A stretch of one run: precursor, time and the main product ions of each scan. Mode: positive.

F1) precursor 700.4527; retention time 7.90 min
#Peak m/z	I(rel)
700.451	1.00
117.095	0.04
175.136	0.03
99.086	0.02
103.042	0.02
623.368	0.02
131.075	0.02
681.402	0.02
671.447	0.02
233.178	0.01

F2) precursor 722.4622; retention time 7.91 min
#Peak m/z	I(rel)
722.465	1.00
117.095	0.08
157.110	0.03
131.074	0.03
175.136	0.03
186.128	0.03
233.179	0.02
667.391	0.02
389.254	0.02
313.201	0.02

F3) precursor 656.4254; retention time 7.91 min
#Peak m/z	I(rel)
656.423	1.00
117.095	0.03
620.409	0.03
620.917	0.03
175.136	0.03
131.075	0.02
627.421	0.02
157.124	0.02
205.113	0.02
233.180	0.01

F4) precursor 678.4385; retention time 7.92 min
#Peak m/z	I(rel)
678.439	1.00
117.094	0.05
175.138	0.04
233.180	0.03
405.216	0.02
463.251	0.02
649.436	0.02
347.169	0.02
103.043	0.02
186.128	0.02

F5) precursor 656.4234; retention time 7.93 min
#Peak m/z	I(rel)
656.425	1.00
117.095	0.04
175.137	0.03
361.186	0.02
186.127	0.02
419.231	0.02
627.421	0.02
389.252	0.02
447.298	0.01
233.177	0.01

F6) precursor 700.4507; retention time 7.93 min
#Peak m/z	I(rel)
700.451	1.00
117.095	0.05
175.137	0.03
233.176	0.03
671.446	0.02
157.126	0.02
389.250	0.02
449.235	0.02
507.278	0.02
681.400	0.02

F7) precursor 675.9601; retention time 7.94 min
#Peak m/z	I(rel)
672.453	1.00
117.094	0.97
175.137	0.78
233.177	0.55
405.209	0.48
103.042	0.45
99.083	0.43
313.205	0.42
649.939	0.41
649.438	0.41

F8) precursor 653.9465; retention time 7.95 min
#Peak m/z	I(rel)
175.137	1.00
117.095	0.76
650.433	0.52
627.424	0.43
157.107	0.36
651.401	0.34
361.184	0.33
233.179	0.32
627.927	0.30
593.351	0.30

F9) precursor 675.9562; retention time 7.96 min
#Peak m/z	I(rel)
672.449	1.00
117.095	0.67
175.136	0.56
672.950	0.41
233.179	0.35
579.332	0.29
649.432	0.25
463.252	0.25
521.293	0.25
347.170	0.23

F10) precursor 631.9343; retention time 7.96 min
#Peak m/z	I(rel)
117.094	1.00
175.136	0.83
605.409	0.67
433.247	0.51
549.324	0.48
607.366	0.47
628.406	0.36
491.279	0.34
103.043	0.34
353.229	0.32

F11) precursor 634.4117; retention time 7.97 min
#Peak m/z	I(rel)
634.410	1.00
117.095	0.05
605.406	0.03
175.136	0.03
375.203	0.02
491.283	0.02
605.906	0.02
549.327	0.02
607.366	0.02
157.125	0.01

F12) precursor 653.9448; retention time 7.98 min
#Peak m/z	I(rel)
650.431	1.00
117.094	0.86
175.135	0.79
651.396	0.73
103.043	0.71
650.940	0.68
233.178	0.51
115.080	0.48
627.423	0.47
157.106	0.41

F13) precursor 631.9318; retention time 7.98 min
#Peak m/z	I(rel)
117.095	1.00
175.137	0.70
233.178	0.48
628.428	0.40
103.042	0.39
389.248	0.39
605.907	0.36
605.406	0.35
447.295	0.34
433.243	0.33

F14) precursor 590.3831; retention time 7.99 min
#Peak m/z	I(rel)
590.386	1.00
554.375	0.38
554.880	0.23
555.375	0.10
131.074	0.10
117.095	0.06
99.084	0.03
447.296	0.03
133.089	0.03
389.255	0.03

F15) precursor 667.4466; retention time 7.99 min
#Peak m/z	I(rel)
664.412	1.00
117.096	0.78
131.074	0.64
634.408	0.61
175.138	0.59
664.921	0.36
405.208	0.30
663.914	0.28
157.125	0.26
665.435	0.25

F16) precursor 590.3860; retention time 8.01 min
#Peak m/z	I(rel)
590.384	1.00
554.373	0.35
554.878	0.23
555.376	0.12
117.093	0.09
131.073	0.06
533.020	0.05
175.134	0.05
555.885	0.04
505.334	0.03

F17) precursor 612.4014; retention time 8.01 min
#Peak m/z	I(rel)
612.399	1.00
117.095	0.10
583.402	0.07
131.074	0.06
175.137	0.05
583.903	0.03
447.257	0.03
279.236	0.03
115.080	0.02
505.301	0.02

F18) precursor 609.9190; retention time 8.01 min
#Peak m/z	I(rel)
607.053	1.00
175.137	0.67
606.721	0.65
583.395	0.63
117.095	0.53
607.401	0.48
131.074	0.43
157.126	0.38
583.895	0.32
547.697	0.30

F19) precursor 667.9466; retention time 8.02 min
#Peak m/z	I(rel)
634.411	1.00
117.096	0.69
131.074	0.68
175.137	0.60
664.426	0.46
664.931	0.40
634.914	0.37
665.490	0.30
665.413	0.26
405.218	0.25

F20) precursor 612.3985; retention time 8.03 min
#Peak m/z	I(rel)
612.399	1.00
583.399	0.04
583.897	0.04
117.094	0.03
175.137	0.03
505.299	0.02
447.262	0.02
389.218	0.02
131.075	0.02
115.080	0.02

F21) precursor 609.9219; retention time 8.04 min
#Peak m/z	I(rel)
583.394	1.00
117.094	0.83
607.061	0.64
583.895	0.61
606.722	0.51
389.253	0.48
175.138	0.46
117.059	0.46
608.364	0.42
313.199	0.38

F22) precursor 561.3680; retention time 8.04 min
#Peak m/z	I(rel)
561.364	1.00
559.383	0.54
525.352	0.34
525.851	0.24
447.296	0.08
117.093	0.07
389.259	0.05
526.363	0.05
539.309	0.05
331.208	0.05

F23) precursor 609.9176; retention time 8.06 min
#Peak m/z	I(rel)
583.396	1.00
117.096	0.69
583.902	0.51
505.298	0.45
563.341	0.41
606.404	0.36
389.254	0.36
175.135	0.34
447.257	0.34
117.058	0.27

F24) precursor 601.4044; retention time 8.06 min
#Peak m/z	I(rel)
337.207	1.00
338.210	0.19
319.196	0.15
563.345	0.14
598.384	0.13
325.214	0.13
505.300	0.10
117.058	0.10
117.095	0.10
355.218	0.09

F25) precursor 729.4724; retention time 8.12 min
#Peak m/z	I(rel)
729.472	1.00
117.096	0.05
175.137	0.05
233.177	0.04
623.370	0.03
99.084	0.03
313.203	0.03
447.293	0.02
186.129	0.02
389.255	0.02

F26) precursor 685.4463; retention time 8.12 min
#Peak m/z	I(rel)
685.445	1.00
117.095	0.05
175.136	0.03
651.395	0.03
389.254	0.02
419.226	0.02
233.176	0.02
656.439	0.02
131.073	0.02
313.201	0.02

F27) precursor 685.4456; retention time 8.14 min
#Peak m/z	I(rel)
685.444	1.00
117.094	0.05
175.138	0.04
313.200	0.02
593.348	0.02
103.043	0.02
477.272	0.02
233.175	0.02
389.253	0.02
535.315	0.02

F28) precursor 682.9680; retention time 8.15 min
#Peak m/z	I(rel)
117.095	1.00
175.138	1.00
679.458	0.55
103.043	0.51
593.350	0.47
233.178	0.45
361.187	0.42
535.308	0.42
651.392	0.41
419.228	0.37

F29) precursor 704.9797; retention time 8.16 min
#Peak m/z	I(rel)
701.477	1.00
117.095	0.57
175.137	0.40
701.974	0.39
389.252	0.24
115.080	0.21
103.043	0.21
678.447	0.20
99.085	0.19
703.428	0.18

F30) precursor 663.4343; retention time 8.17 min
#Peak m/z	I(rel)
663.433	1.00
175.138	0.04
117.095	0.03
233.178	0.03
103.043	0.03
433.242	0.02
491.284	0.02
549.322	0.02
634.430	0.02
389.257	0.02

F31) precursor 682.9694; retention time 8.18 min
#Peak m/z	I(rel)
679.454	1.00
117.096	0.78
175.137	0.62
477.269	0.40
656.444	0.33
233.179	0.32
103.042	0.31
679.962	0.30
651.402	0.30
535.303	0.30

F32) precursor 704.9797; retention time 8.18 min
#Peak m/z	I(rel)
701.476	1.00
701.971	0.43
117.095	0.35
175.135	0.22
702.481	0.19
700.969	0.18
103.044	0.16
313.202	0.15
579.338	0.15
695.420	0.12

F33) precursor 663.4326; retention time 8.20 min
#Peak m/z	I(rel)
663.432	1.00
117.094	0.04
175.136	0.04
491.285	0.02
233.178	0.02
433.243	0.02
549.331	0.02
103.042	0.02
389.253	0.02
375.202	0.02

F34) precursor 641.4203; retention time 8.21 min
#Peak m/z	I(rel)
641.420	1.00
117.094	0.07
175.137	0.07
581.386	0.06
581.724	0.04
131.073	0.04
612.422	0.03
233.179	0.03
313.203	0.03
331.171	0.03

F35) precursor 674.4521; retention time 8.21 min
#Peak m/z	I(rel)
117.095	1.00
671.424	0.93
670.919	0.68
99.085	0.65
671.919	0.64
133.088	0.58
115.079	0.52
175.136	0.50
477.275	0.50
593.351	0.49

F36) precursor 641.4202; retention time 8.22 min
#Peak m/z	I(rel)
641.419	1.00
117.095	0.06
175.136	0.05
612.422	0.03
581.723	0.03
157.126	0.03
612.914	0.03
233.178	0.03
389.249	0.02
447.263	0.02

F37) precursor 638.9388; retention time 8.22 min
#Peak m/z	I(rel)
117.095	1.00
612.418	0.72
612.906	0.63
175.137	0.62
233.178	0.51
389.218	0.47
581.385	0.46
389.252	0.44
117.060	0.44
581.709	0.41

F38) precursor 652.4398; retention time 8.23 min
#Peak m/z	I(rel)
649.410	1.00
175.134	0.86
649.910	0.71
648.920	0.62
157.123	0.61
117.093	0.58
650.410	0.57
433.244	0.54
103.044	0.53
650.069	0.49

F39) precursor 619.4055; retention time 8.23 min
#Peak m/z	I(rel)
619.402	1.00
583.398	0.35
583.896	0.34
131.073	0.12
117.093	0.10
175.136	0.06
403.234	0.06
597.054	0.06
584.408	0.05
133.091	0.05

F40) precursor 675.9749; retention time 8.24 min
#Peak m/z	I(rel)
674.422	1.00
131.075	0.69
117.094	0.56
641.417	0.55
641.924	0.44
477.275	0.40
108.091	0.34
175.136	0.33
642.420	0.31
615.408	0.29

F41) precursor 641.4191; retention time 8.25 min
#Peak m/z	I(rel)
641.418	1.00
612.415	0.05
117.095	0.04
175.137	0.04
447.259	0.03
389.216	0.02
621.378	0.02
612.915	0.02
613.420	0.02
389.249	0.02

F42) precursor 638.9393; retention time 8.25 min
#Peak m/z	I(rel)
117.095	1.00
612.420	0.91
175.138	0.69
389.219	0.62
612.921	0.62
505.302	0.56
635.427	0.54
233.178	0.51
563.340	0.50
581.388	0.48

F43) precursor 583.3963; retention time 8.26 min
#Peak m/z	I(rel)
583.395	1.00
117.095	0.08
505.338	0.08
175.135	0.07
389.252	0.06
581.706	0.06
233.178	0.05
397.370	0.05
157.125	0.05
581.353	0.05

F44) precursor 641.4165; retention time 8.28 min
#Peak m/z	I(rel)
641.418	1.00
117.095	0.04
505.297	0.03
612.415	0.03
175.135	0.03
117.059	0.02
563.345	0.02
612.912	0.02
447.253	0.02
389.216	0.02

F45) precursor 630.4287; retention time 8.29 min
#Peak m/z	I(rel)
447.258	1.00
117.094	0.93
175.134	0.89
505.297	0.80
117.058	0.77
389.220	0.75
115.079	0.73
99.086	0.67
157.126	0.66
563.332	0.66

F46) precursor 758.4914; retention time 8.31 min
#Peak m/z	I(rel)
758.492	1.00
175.135	0.07
117.095	0.06
389.253	0.03
233.178	0.03
99.085	0.03
157.109	0.03
447.291	0.03
739.447	0.03
563.379	0.03

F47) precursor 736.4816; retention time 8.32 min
#Peak m/z	I(rel)
736.478	1.00
175.137	0.06
117.094	0.06
389.252	0.03
186.128	0.03
103.042	0.03
579.334	0.02
695.418	0.02
447.289	0.02
157.127	0.02

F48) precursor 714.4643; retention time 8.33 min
#Peak m/z	I(rel)
714.464	1.00
117.095	0.05
175.135	0.04
419.227	0.03
651.397	0.03
389.251	0.03
709.439	0.02
313.200	0.02
535.309	0.02
233.176	0.02

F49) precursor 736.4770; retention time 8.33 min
#Peak m/z	I(rel)
736.478	1.00
117.095	0.07
175.137	0.05
447.293	0.03
233.178	0.03
186.126	0.02
505.334	0.02
405.210	0.02
521.291	0.02
695.420	0.02

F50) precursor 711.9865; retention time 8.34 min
#Peak m/z	I(rel)
117.095	1.00
175.137	0.69
233.180	0.57
593.353	0.48
389.251	0.46
709.440	0.44
103.042	0.43
708.469	0.42
99.085	0.41
419.224	0.36

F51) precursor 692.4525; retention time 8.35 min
#Peak m/z	I(rel)
692.451	1.00
117.094	0.04
175.137	0.04
607.367	0.03
433.245	0.03
491.284	0.02
375.196	0.02
389.251	0.02
233.178	0.02
157.125	0.02

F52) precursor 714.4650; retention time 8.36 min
#Peak m/z	I(rel)
714.466	1.00
117.094	0.05
175.136	0.04
233.178	0.03
186.128	0.03
447.294	0.03
593.352	0.02
651.394	0.02
535.308	0.02
709.433	0.02

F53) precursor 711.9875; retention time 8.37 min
#Peak m/z	I(rel)
117.095	1.00
708.474	0.77
709.447	0.49
709.123	0.46
175.136	0.45
419.225	0.40
389.255	0.39
708.792	0.37
708.979	0.37
477.267	0.35

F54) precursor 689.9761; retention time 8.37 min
#Peak m/z	I(rel)
117.095	1.00
175.136	0.88
433.241	0.61
607.370	0.61
549.325	0.59
491.282	0.57
665.408	0.54
103.043	0.53
389.254	0.51
157.126	0.51

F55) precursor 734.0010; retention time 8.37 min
#Peak m/z	I(rel)
730.494	1.00
730.996	0.49
175.135	0.30
117.094	0.24
731.495	0.20
729.991	0.18
115.079	0.13
389.252	0.11
108.089	0.11
99.084	0.11

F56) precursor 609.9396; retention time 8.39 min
#Peak m/z	I(rel)
369.355	1.00
117.095	0.46
447.294	0.36
389.253	0.32
175.136	0.26
563.377	0.19
370.355	0.19
606.384	0.17
606.726	0.16
149.135	0.14

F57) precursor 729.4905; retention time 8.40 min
#Peak m/z	I(rel)
729.489	1.00
117.094	0.10
175.135	0.08
186.129	0.05
99.084	0.05
313.199	0.05
131.076	0.04
233.178	0.04
449.272	0.04
447.292	0.04

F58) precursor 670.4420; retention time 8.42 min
#Peak m/z	I(rel)
670.438	1.00
117.095	0.05
175.136	0.03
505.302	0.03
641.440	0.03
117.058	0.03
389.251	0.03
447.270	0.03
389.220	0.03
641.940	0.02

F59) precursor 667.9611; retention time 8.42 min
#Peak m/z	I(rel)
117.095	1.00
665.105	0.86
664.763	0.67
175.136	0.62
665.437	0.57
447.260	0.36
117.059	0.36
233.178	0.35
641.438	0.35
664.458	0.33

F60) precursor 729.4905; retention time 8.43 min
#Peak m/z	I(rel)
729.490	1.00
117.094	0.12
175.136	0.09
131.074	0.06
157.126	0.05
233.178	0.05
681.455	0.04
447.297	0.04
99.086	0.04
115.079	0.04

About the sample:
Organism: Mus musculus
Mass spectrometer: impact
Preparation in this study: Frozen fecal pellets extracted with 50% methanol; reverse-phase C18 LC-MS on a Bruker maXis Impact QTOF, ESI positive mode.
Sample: extract: 50% methanol; treatment: Trypanosoma cruzi infection (CL+Luc); infection phase: post; latitude and longitude as deposited: 32.84 N, 117.26 W; material: feces; health: Chagas disease (infected); time: day 24 post-infection; method: LC-MS C18 positive ESI, maXis Impact
